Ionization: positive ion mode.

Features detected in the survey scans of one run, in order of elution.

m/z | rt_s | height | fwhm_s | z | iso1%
517.158 | 297 | 1.7e1 | 3 | - | -
567.170 | 298 | 5.5e1 | 3 | 1 | 35
186.960 | 298 | 2.7e1 | 15 | - | -
273.167 | 298 | 1.9e1 | 8 | - | -
355.121 | 298 | 2.8e1 | 4 | - | -
607.169 | 298 | 1.1e1 | 5 | - | -
578.158 | 300 | 2.2e1 | 5 | - | -
596.171 | 300 | 2.4e1 | 11 | - | -
111.987 | 300 | 1.7e1 | 4 | - | -
625.300 | 301 | 1.3e1 | 3 | - | -
515.186 | 301 | 3.1e1 | 2 | 1 | 35
510.233 | 302 | 2.3e1 | 2 | - | -
738.123 | 302 | 1.9e1 | 3 | - | -
569.313 | 302 | 3.9e1 | 3 | 2 | 67
594.259 | 302 | 2.7e1 | 6 | - | -
661.180 | 303 | 3.6e1 | 3 | - | -
594.276 | 303 | 2.6e1 | 11 | - | -
655.190 | 303 | 5.4e1 | 4 | - | -
331.083 | 303 | 2.5e1 | 3 | - | -
561.170 | 304 | 1.7e1 | 4 | - | -
154.990 | 304 | 1.3e1 | 7 | - | -
774.275 | 304 | 1.1e1 | 3 | - | -
182.188 | 304 | 1.1e1 | 3 | - | -
130.970 | 305 | 4.9e1 | 3 | - | -
596.292 | 305 | 2.3e1 | 4 | - | -
531.113 | 305 | 1.4e1 | 3 | - | -
510.139 | 305 | 1.1e1 | 2 | - | -
599.123 | 306 | 2.5e1 | 4 | - | -
127.039 | 307 | 2.1e1 | 2 | - | -
479.125 | 307 | 2.0e1 | 3 | - | -
145.050 | 307 | 1.5e1 | 4 | - | -
425.205 | 307 | 1.4e1 | 3 | - | -
552.262 | 307 | 5.0e1 | 6 | - | -
111.987 | 307 | 1.5e1 | 7 | - | -
763.183 | 308 | 4.3e1 | 2 | - | -
569.185 | 308 | 3.1e1 | 2 | - | -
317.034 | 308 | 2.8e1 | 3 | - | -
112.959 | 308 | 1.3e1 | 7 | - | -
594.267 | 309 | 3.0e1 | 4 | - | -
141.960 | 311 | 3.4e1 | 19 | - | -
